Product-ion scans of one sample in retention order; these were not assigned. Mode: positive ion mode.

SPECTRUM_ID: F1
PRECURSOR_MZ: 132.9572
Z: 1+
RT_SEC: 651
105.1222, 1.000
89.0159, 0.541
101.0384, 0.447

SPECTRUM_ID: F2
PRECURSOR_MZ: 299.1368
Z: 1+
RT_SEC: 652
271.2209, 1.000
284.2108, 0.268
240.1871, 0.221
239.1785, 0.182
257.2248, 0.180
255.2169, 0.171
254.2150, 0.155
282.1736, 0.144
272.2361, 0.136
226.1597, 0.135
281.2370, 0.081
212.1742, 0.077
256.2122, 0.074
198.1314, 0.074
238.1627, 0.065
225.1509, 0.061
227.2088, 0.054
253.2184, 0.053

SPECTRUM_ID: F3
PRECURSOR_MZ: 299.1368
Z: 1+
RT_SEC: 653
271.2131, 1.000
284.2261, 0.271
240.1786, 0.219
239.1771, 0.185
257.1926, 0.178
255.2102, 0.168
254.2085, 0.161
282.2070, 0.158
272.1972, 0.149
226.1360, 0.145
256.2277, 0.081
212.1526, 0.075
238.2022, 0.073
227.1562, 0.070
281.2021, 0.069
225.1263, 0.061
211.1609, 0.050
198.1081, 0.049

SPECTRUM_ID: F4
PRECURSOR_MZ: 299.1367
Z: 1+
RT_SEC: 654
271.2255, 1.000
284.1866, 0.302
240.1718, 0.241
257.2067, 0.197
239.1751, 0.190
255.2322, 0.167
254.1886, 0.161
282.2141, 0.152
226.1458, 0.140
272.1981, 0.134
256.2092, 0.085
281.1980, 0.078
212.1348, 0.067
238.1756, 0.066
225.1639, 0.064
198.1318, 0.059
211.1439, 0.053
227.1601, 0.053

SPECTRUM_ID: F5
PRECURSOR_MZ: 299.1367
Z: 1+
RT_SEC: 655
271.2378, 1.000
284.2008, 0.273
240.1904, 0.225
257.2339, 0.181
255.2406, 0.180
239.1942, 0.177
254.2300, 0.165
282.1906, 0.156
272.2178, 0.131
226.1526, 0.125
238.1852, 0.076
256.2149, 0.076
281.2121, 0.075
212.1845, 0.069
225.1673, 0.069
227.1953, 0.059
198.1409, 0.059
211.1528, 0.054

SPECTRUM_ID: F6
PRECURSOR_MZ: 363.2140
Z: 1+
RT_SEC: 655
327.3225, 1.000
309.3129, 0.620
345.3088, 0.589
267.2653, 0.293
297.2716, 0.222
291.2849, 0.175
269.2541, 0.152
281.2842, 0.150
121.0907, 0.105
249.2422, 0.084
251.2430, 0.081
315.3142, 0.079
241.2241, 0.075
279.2642, 0.073
299.3074, 0.070
285.2796, 0.068
225.1846, 0.056
263.2572, 0.053

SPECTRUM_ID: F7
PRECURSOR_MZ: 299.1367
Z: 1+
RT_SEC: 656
271.2261, 1.000
284.1913, 0.243
240.1947, 0.216
239.1799, 0.176
282.1934, 0.168
257.2208, 0.167
254.2106, 0.164
255.2453, 0.155
272.2259, 0.135
226.1642, 0.128
281.2381, 0.072
212.1792, 0.071
238.2090, 0.064
225.2499, 0.064
227.1608, 0.062
256.2056, 0.059
211.1526, 0.057
198.1321, 0.055

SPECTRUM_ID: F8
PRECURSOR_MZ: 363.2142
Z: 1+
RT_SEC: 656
327.2948, 1.000
309.2560, 0.597
345.3250, 0.562
267.2619, 0.299
297.2691, 0.244
291.2683, 0.192
281.2748, 0.155
269.2704, 0.150
121.0967, 0.117
249.2527, 0.085
315.3112, 0.082
285.2809, 0.081
251.2076, 0.080
279.2766, 0.076
241.1930, 0.075
223.1662, 0.060
299.2971, 0.057
225.1839, 0.055

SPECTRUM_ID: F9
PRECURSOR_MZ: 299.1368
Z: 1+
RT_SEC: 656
271.2312, 1.000
284.2336, 0.296
240.1793, 0.219
239.1711, 0.179
257.2222, 0.175
255.2537, 0.170
254.2114, 0.163
282.2254, 0.158
272.2555, 0.138
226.1688, 0.136
212.1461, 0.084
256.2078, 0.078
238.2186, 0.074
281.2499, 0.073
225.1634, 0.071
227.1636, 0.059
211.1628, 0.057
253.2522, 0.054

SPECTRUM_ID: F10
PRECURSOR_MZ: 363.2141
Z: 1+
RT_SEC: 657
327.3058, 1.000
309.2692, 0.615
345.3232, 0.587
267.2662, 0.293
297.2749, 0.226
291.2586, 0.194
281.2550, 0.157
269.2645, 0.141
121.1008, 0.107
279.2251, 0.089
241.2265, 0.086
251.2391, 0.078
249.2087, 0.077
315.2712, 0.076
299.2909, 0.070
223.1747, 0.062
225.1885, 0.060
285.2883, 0.058

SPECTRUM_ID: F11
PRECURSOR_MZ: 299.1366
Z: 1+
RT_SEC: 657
271.1927, 1.000
284.1610, 0.272
240.1597, 0.192
257.1645, 0.172
239.1484, 0.167
255.2087, 0.163
254.2149, 0.156
282.2226, 0.155
272.1817, 0.135
226.1364, 0.106
281.2011, 0.080
212.1247, 0.071
225.1275, 0.064
256.1816, 0.064
238.1757, 0.062
253.1993, 0.058
198.0877, 0.055
211.1082, 0.052

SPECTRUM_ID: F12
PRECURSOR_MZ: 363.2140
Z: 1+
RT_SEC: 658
327.3081, 1.000
309.3179, 0.566
345.3242, 0.538
267.2597, 0.285
297.2705, 0.194
291.2746, 0.161
269.2782, 0.143
281.2818, 0.141
121.0947, 0.117
241.2065, 0.081
249.2403, 0.078
279.2527, 0.075
251.1749, 0.073
285.2971, 0.067
315.3277, 0.058
223.1617, 0.057
225.2075, 0.056
299.2840, 0.054

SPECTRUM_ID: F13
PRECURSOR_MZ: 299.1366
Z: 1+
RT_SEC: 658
271.2458, 1.000
284.1931, 0.252
240.1897, 0.226
239.1674, 0.176
257.2048, 0.163
255.2246, 0.157
254.2171, 0.157
272.2315, 0.137
282.1886, 0.130
226.1717, 0.124
212.1453, 0.089
281.2503, 0.087
238.1499, 0.071
256.2070, 0.065
225.1689, 0.063
227.1602, 0.062
211.1234, 0.052
253.2309, 0.051

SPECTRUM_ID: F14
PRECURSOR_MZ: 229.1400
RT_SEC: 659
211.1115, 1.000
147.0608, 0.477
129.0442, 0.368
193.1638, 0.093
187.1988, 0.091
197.1667, 0.081
111.1006, 0.056
199.1322, 0.049
201.1040, 0.046
183.1311, 0.041
141.1137, 0.040

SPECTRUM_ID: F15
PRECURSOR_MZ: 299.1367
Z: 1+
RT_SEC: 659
271.1843, 1.000
284.1692, 0.290
240.1511, 0.234
254.1838, 0.170
239.1557, 0.168
257.1832, 0.167
255.1928, 0.159
282.1694, 0.155
272.1676, 0.124
226.1319, 0.116
281.1840, 0.088
238.1694, 0.073
198.0982, 0.069
225.1101, 0.068
212.1304, 0.067
256.1717, 0.065
227.1375, 0.057
253.1739, 0.052

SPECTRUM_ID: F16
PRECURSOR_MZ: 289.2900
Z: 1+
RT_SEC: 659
106.1002, 1.000
88.1182, 0.282
107.0984, 0.064
271.3342, 0.053

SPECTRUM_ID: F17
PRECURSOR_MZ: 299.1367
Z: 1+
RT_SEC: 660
271.2691, 1.000
284.2218, 0.273
240.2174, 0.229
239.2001, 0.174
255.2441, 0.168
282.2076, 0.161
254.2356, 0.159
257.2297, 0.158
272.2618, 0.127
226.1805, 0.122
281.2867, 0.112
198.1587, 0.069
256.2252, 0.068
225.1533, 0.063
212.2140, 0.062
238.2203, 0.062
227.1700, 0.059
211.2387, 0.052

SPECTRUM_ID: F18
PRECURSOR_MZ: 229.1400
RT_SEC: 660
211.1245, 1.000
147.0404, 0.418
129.0457, 0.323
212.2147, 0.189
193.1675, 0.158
197.1740, 0.066
187.1656, 0.057
111.0789, 0.051
141.1252, 0.047
201.0588, 0.041

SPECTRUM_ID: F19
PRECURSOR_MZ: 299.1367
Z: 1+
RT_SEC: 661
271.1848, 1.000
284.1796, 0.256
240.1441, 0.231
239.1513, 0.194
257.1630, 0.179
282.2041, 0.172
254.1684, 0.164
255.1987, 0.157
226.1429, 0.131
272.1871, 0.115
281.1990, 0.086
256.1898, 0.079
238.1323, 0.077
212.1119, 0.073
227.1440, 0.060
225.1480, 0.060
198.0916, 0.054
253.2685, 0.050

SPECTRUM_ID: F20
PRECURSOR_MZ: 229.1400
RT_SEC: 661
211.1268, 1.000
147.0430, 0.383
129.0820, 0.341
212.2308, 0.190
193.0981, 0.110
197.0943, 0.086
201.1094, 0.058
187.1411, 0.046

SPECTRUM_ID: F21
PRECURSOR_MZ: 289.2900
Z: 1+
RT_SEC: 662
106.1259, 1.000
88.1092, 0.320
271.3067, 0.180
107.0917, 0.079
244.2995, 0.057

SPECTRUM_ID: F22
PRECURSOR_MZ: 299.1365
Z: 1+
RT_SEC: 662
271.1955, 1.000
284.1739, 0.261
240.1547, 0.228
239.1589, 0.201
257.1591, 0.194
254.1808, 0.175
255.2009, 0.172
282.1725, 0.166
226.1271, 0.135
272.2080, 0.128
281.2023, 0.093
212.1095, 0.082
256.1631, 0.070
238.1779, 0.064
225.1273, 0.059
227.2057, 0.057
211.1407, 0.054
269.1491, 0.054

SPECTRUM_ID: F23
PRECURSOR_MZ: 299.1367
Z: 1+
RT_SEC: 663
271.2201, 1.000
284.2112, 0.261
240.1683, 0.233
255.1982, 0.179
254.1931, 0.167
239.1566, 0.167
257.2121, 0.165
282.2051, 0.158
272.2159, 0.135
226.1523, 0.131
281.2390, 0.099
212.1084, 0.084
256.1877, 0.074
225.1140, 0.069
198.1228, 0.068
227.2127, 0.061
238.1525, 0.058
211.1522, 0.054

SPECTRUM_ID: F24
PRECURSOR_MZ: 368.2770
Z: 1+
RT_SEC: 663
189.1162, 1.000
207.1658, 0.377
309.3110, 0.172
133.0896, 0.153
147.1378, 0.120
157.0465, 0.104
119.1210, 0.077
163.1782, 0.067
109.1396, 0.057
161.1355, 0.056
144.0353, 0.054
350.2868, 0.051
121.0992, 0.046
351.2950, 0.045
165.1582, 0.043
324.1032, 0.040

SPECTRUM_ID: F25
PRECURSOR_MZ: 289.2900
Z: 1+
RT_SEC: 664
102.1420, 1.000
107.1424, 0.474
103.0930, 0.092

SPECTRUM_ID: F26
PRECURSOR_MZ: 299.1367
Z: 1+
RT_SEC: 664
271.2349, 1.000
284.2043, 0.277
240.2057, 0.231
257.2262, 0.210
239.1959, 0.206
255.2285, 0.191
282.2272, 0.177
254.2343, 0.169
226.1768, 0.149
272.2082, 0.131
281.2493, 0.114
212.1948, 0.095
256.1968, 0.080
225.1754, 0.072
238.2045, 0.070
198.1291, 0.068
253.2314, 0.067
227.1913, 0.061

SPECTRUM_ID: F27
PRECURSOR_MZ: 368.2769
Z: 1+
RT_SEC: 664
189.1364, 1.000
207.1291, 0.389
309.2861, 0.192
133.1099, 0.169
157.0421, 0.125
123.1221, 0.109
147.1106, 0.107
161.2010, 0.073
165.1391, 0.069
109.0992, 0.066
119.1249, 0.065
350.2664, 0.065
163.1983, 0.056
351.2935, 0.052
324.1569, 0.045
144.0949, 0.042
151.1920, 0.041

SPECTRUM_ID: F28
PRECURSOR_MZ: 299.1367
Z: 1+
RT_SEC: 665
271.1904, 1.000
284.1761, 0.242
240.1552, 0.226
257.1914, 0.199
255.2004, 0.194
239.1434, 0.179
254.2061, 0.155
226.1454, 0.148
281.2423, 0.137
282.1807, 0.133
272.2179, 0.119
212.1505, 0.087
225.0898, 0.081
256.1989, 0.079
238.1981, 0.063
253.2005, 0.060
227.1797, 0.058
211.1490, 0.052

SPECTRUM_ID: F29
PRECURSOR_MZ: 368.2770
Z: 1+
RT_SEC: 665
189.1237, 1.000
207.1481, 0.411
309.3048, 0.180
133.0983, 0.150
123.1250, 0.146
147.1188, 0.121
157.0302, 0.102
165.1771, 0.082
119.0761, 0.071
161.1474, 0.063
163.1405, 0.062
351.3167, 0.059
144.0940, 0.056
350.2968, 0.053

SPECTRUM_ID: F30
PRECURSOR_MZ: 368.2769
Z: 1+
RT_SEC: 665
189.1333, 1.000
207.1341, 0.437
309.2179, 0.222
133.0958, 0.161
123.1105, 0.128
147.1073, 0.112
157.0194, 0.107
165.1158, 0.082
109.1049, 0.075
161.1383, 0.068
119.1072, 0.065
350.2798, 0.059
163.0985, 0.055
351.2799, 0.050
324.0165, 0.049

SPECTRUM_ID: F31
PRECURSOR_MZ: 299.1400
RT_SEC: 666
271.2063, 1.000
284.1954, 0.275
239.1503, 0.248
240.1445, 0.225
255.2156, 0.220
257.1815, 0.215
226.1174, 0.164
281.2168, 0.152
282.1913, 0.149
254.1961, 0.139
272.1658, 0.130
212.1261, 0.091
225.1485, 0.077
256.2278, 0.076
227.2287, 0.070
238.1531, 0.065
198.0902, 0.064
253.2310, 0.063

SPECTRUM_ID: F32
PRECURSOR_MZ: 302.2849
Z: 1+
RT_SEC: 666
285.2446, 1.000
201.1697, 0.998
132.1141, 0.712
202.1616, 0.411
104.0930, 0.242
183.1730, 0.190
131.1251, 0.189
246.3011, 0.156
158.1534, 0.115
173.1364, 0.111
103.1057, 0.096
228.2315, 0.088
284.2144, 0.082
176.1277, 0.072
150.1089, 0.056
220.1917, 0.044
207.1946, 0.043
115.1009, 0.042

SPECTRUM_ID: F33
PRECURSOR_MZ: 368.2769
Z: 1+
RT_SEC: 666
189.1754, 1.000
207.1925, 0.431
309.2964, 0.246
133.1356, 0.154
157.1008, 0.120
147.1638, 0.115
123.1368, 0.108
163.2096, 0.082
161.1996, 0.079
144.1636, 0.058
351.2469, 0.049
350.3091, 0.042

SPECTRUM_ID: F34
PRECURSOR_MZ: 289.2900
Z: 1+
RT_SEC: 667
270.3238, 1.000
106.1212, 0.485
271.3206, 0.259
88.0814, 0.197
102.0989, 0.099
244.2919, 0.074
107.1165, 0.046

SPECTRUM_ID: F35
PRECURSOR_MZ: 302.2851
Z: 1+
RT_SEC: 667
201.1638, 1.000
285.2939, 0.881
132.1130, 0.826
202.1611, 0.430
104.1285, 0.292
183.1908, 0.239
131.1582, 0.211
173.1639, 0.141
158.2000, 0.125
228.2483, 0.096
176.1670, 0.090
150.0499, 0.070
155.2025, 0.062
207.2533, 0.045

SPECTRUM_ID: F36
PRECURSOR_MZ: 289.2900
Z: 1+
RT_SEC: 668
270.3231, 1.000
106.1195, 0.491
271.3193, 0.242
88.1213, 0.205
107.0931, 0.045

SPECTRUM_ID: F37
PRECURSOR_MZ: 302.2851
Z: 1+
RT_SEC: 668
201.1488, 1.000
285.2388, 0.938
132.0768, 0.864
202.1385, 0.461
284.3388, 0.351
104.0686, 0.329
183.1318, 0.219
131.0869, 0.214
246.2380, 0.190
173.0910, 0.133
158.1318, 0.130
103.0993, 0.114
228.2405, 0.105
176.1837, 0.095
150.1417, 0.061
258.2827, 0.053
220.1554, 0.050
207.2347, 0.048

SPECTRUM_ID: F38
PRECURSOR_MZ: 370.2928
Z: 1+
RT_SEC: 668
311.3291, 1.000
209.2110, 0.455
191.1880, 0.398
135.1576, 0.098
255.2232, 0.087
227.2116, 0.075
157.0650, 0.074
241.2025, 0.068
190.1914, 0.041

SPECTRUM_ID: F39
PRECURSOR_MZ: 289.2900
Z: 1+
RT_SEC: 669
106.1203, 1.000
88.1152, 0.411
271.3382, 0.305
107.1006, 0.061

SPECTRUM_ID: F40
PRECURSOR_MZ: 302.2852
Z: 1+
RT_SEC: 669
201.2045, 1.000
285.3004, 0.842
132.1051, 0.816
202.1799, 0.398
104.0988, 0.277
131.1305, 0.205
183.1644, 0.193
158.1639, 0.116
103.1205, 0.110
173.1542, 0.107
176.1739, 0.091
228.2708, 0.079
150.0947, 0.070
258.2929, 0.061
207.2620, 0.048
155.1612, 0.044

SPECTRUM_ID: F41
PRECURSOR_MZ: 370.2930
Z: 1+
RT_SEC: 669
311.2747, 1.000
209.1940, 0.368
191.1661, 0.334
135.1475, 0.078
157.0450, 0.072
227.1947, 0.070
241.2022, 0.066
255.1951, 0.061
121.0968, 0.052

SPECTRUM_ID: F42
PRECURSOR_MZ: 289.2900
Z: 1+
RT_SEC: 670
89.1206, 1.000
271.9946, 0.589
202.2454, 0.132
233.2615, 0.087
257.3045, 0.080
261.1916, 0.069
90.1100, 0.066
274.2019, 0.053
189.2234, 0.050
246.0031, 0.041

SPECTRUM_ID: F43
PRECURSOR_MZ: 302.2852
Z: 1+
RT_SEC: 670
201.1626, 1.000
132.1171, 0.844
285.2657, 0.728
202.1510, 0.401
104.0870, 0.301
183.1400, 0.221
131.1036, 0.176
246.2996, 0.171
173.1570, 0.141
158.1704, 0.120
103.1104, 0.112
228.2641, 0.096
176.1571, 0.095
240.2930, 0.073
150.1114, 0.064
115.1025, 0.043
155.1002, 0.041
258.2855, 0.041

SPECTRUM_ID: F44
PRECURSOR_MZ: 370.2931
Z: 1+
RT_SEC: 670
311.3472, 1.000
209.1917, 0.400
191.1941, 0.321
135.1546, 0.083
157.0551, 0.070
227.1882, 0.066
255.2378, 0.065
241.2149, 0.062
121.1355, 0.058

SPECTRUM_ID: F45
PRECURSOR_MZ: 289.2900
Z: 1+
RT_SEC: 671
107.1476, 1.000
257.1143, 0.063
227.2543, 0.061
201.1628, 0.042

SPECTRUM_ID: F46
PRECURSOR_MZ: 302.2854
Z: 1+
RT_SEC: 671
201.1792, 1.000
132.1282, 0.877
285.2874, 0.699
202.1875, 0.443
104.0930, 0.281
183.1695, 0.233
131.1275, 0.206
246.3100, 0.181
173.1377, 0.136
103.1286, 0.116
158.1538, 0.110
176.1825, 0.089
150.1265, 0.084
155.1790, 0.059
207.2058, 0.043
219.2205, 0.040

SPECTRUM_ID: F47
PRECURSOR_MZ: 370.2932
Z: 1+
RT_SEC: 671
311.3190, 1.000
209.2017, 0.381
191.1772, 0.346
157.0699, 0.072
135.1018, 0.070
227.1868, 0.067
255.2107, 0.067
121.1553, 0.065
241.1922, 0.062

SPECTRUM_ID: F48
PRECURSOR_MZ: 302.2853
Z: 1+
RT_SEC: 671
201.1751, 1.000
132.1347, 0.833
285.2762, 0.578
202.1620, 0.419
104.1197, 0.299
183.1985, 0.247
131.1211, 0.192
246.2959, 0.179
158.1838, 0.128
173.1485, 0.119
103.1198, 0.103
228.2491, 0.095
176.1848, 0.085
150.1281, 0.067
155.1445, 0.057
220.2581, 0.055
219.1671, 0.040

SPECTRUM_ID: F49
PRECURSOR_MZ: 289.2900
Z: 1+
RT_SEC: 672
106.1346, 1.000
88.1210, 0.428
107.1174, 0.068

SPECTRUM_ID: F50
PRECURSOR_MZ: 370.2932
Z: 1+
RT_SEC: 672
311.3260, 1.000
209.2037, 0.367
191.1986, 0.342
227.2198, 0.078
135.1694, 0.069
255.2303, 0.069
241.2333, 0.061
157.0479, 0.051

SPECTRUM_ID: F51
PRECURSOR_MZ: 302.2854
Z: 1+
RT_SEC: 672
201.1488, 1.000
132.1017, 0.795
285.2698, 0.588
202.1405, 0.382
284.3538, 0.305
104.0971, 0.273
183.1475, 0.244
131.1201, 0.181
246.2583, 0.175
173.1534, 0.138
103.1121, 0.113
176.1421, 0.089
158.1492, 0.086
228.2603, 0.077
150.1270, 0.071
220.1643, 0.044
155.1958, 0.043

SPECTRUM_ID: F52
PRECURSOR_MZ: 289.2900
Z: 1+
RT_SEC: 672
257.2304, 1.000
252.3173, 0.729
119.1251, 0.546
201.1770, 0.314
253.1440, 0.307
177.1238, 0.284
246.2402, 0.273
171.8905, 0.240
233.2727, 0.229
231.2141, 0.225
104.0763, 0.193
259.1658, 0.172
221.9731, 0.163
207.2480, 0.162
262.3255, 0.149
224.9099, 0.141
155.1778, 0.133

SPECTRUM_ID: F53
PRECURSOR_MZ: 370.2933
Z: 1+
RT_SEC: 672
311.3095, 1.000
209.1920, 0.359
191.1834, 0.312
135.1301, 0.081
157.0482, 0.065
255.2022, 0.064
227.2023, 0.057
121.0999, 0.056
241.1776, 0.055
310.3701, 0.041

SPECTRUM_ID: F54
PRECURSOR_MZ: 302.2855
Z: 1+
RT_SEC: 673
201.1351, 1.000
132.1144, 0.840
285.2450, 0.469
202.1359, 0.412
104.0643, 0.273
183.1267, 0.214
131.1066, 0.206
246.2370, 0.175
173.1283, 0.131
103.0678, 0.122
158.1663, 0.118
240.2976, 0.107
228.1658, 0.089
176.1310, 0.089
150.1025, 0.076
155.1118, 0.061
220.2034, 0.043
258.2159, 0.041

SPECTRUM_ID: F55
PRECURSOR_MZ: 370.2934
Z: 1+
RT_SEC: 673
311.3378, 1.000
209.2048, 0.385
191.1794, 0.344
135.1692, 0.089
227.2143, 0.076
255.2101, 0.071
157.0576, 0.064
121.1055, 0.062
241.1628, 0.056
190.1478, 0.043

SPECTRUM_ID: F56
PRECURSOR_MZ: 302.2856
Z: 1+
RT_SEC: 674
201.1601, 1.000
132.1128, 0.814
285.2410, 0.414
202.1549, 0.364
104.1101, 0.296
284.3524, 0.218
183.1650, 0.214
131.1353, 0.196
246.2715, 0.157
173.1714, 0.124
158.1786, 0.119
103.1212, 0.113
228.2396, 0.092
176.1619, 0.089
150.1508, 0.073
220.2323, 0.050
155.1507, 0.049
141.1309, 0.045

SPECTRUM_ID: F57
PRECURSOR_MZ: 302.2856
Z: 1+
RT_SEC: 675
201.1781, 1.000
132.1352, 0.828
285.2744, 0.412
202.1781, 0.393
104.0994, 0.302
183.1628, 0.213
131.1679, 0.202
246.3040, 0.171
158.1838, 0.129
173.1502, 0.122
103.1089, 0.109
176.1935, 0.104
228.2791, 0.095
150.1168, 0.064
220.2346, 0.044
258.2885, 0.043

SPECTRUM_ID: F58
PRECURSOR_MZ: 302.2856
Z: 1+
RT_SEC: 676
201.1817, 1.000
132.1177, 0.831
202.1727, 0.441
285.2671, 0.353
104.0968, 0.314
131.1172, 0.201
183.1651, 0.198
246.3059, 0.173
173.1364, 0.143
103.1306, 0.124
158.1528, 0.105
150.0645, 0.088
176.1897, 0.086
228.2639, 0.081
155.1561, 0.048
220.2113, 0.043

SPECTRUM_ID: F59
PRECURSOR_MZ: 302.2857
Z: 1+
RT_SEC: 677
201.1631, 1.000
132.1286, 0.854
202.1464, 0.418
285.2665, 0.341
104.1093, 0.299
131.1539, 0.223
183.1585, 0.223
246.2936, 0.191
158.1732, 0.135
173.1644, 0.115
103.1364, 0.114
228.2439, 0.092
176.2035, 0.086
240.2980, 0.086
150.1069, 0.070
155.1030, 0.057
220.2196, 0.057
115.1409, 0.048

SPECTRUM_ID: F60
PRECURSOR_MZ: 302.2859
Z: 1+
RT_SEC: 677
201.1453, 1.000
132.1077, 0.865
202.1678, 0.425
104.0773, 0.281
285.2276, 0.265
183.1629, 0.216
131.1315, 0.203
246.2441, 0.152
173.1780, 0.133
158.1600, 0.128
103.1126, 0.120
176.1343, 0.087
150.1026, 0.083
228.1928, 0.076
220.1484, 0.043

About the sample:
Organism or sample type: Homo sapiens
MS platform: LTQ Orbitrap Velos (Thermo Scientific)
Study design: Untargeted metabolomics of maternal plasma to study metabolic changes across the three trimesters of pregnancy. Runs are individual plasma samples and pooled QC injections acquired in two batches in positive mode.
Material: maternal plasma
Study: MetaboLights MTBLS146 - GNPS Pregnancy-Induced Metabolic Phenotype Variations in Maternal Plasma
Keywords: Homo sapiens
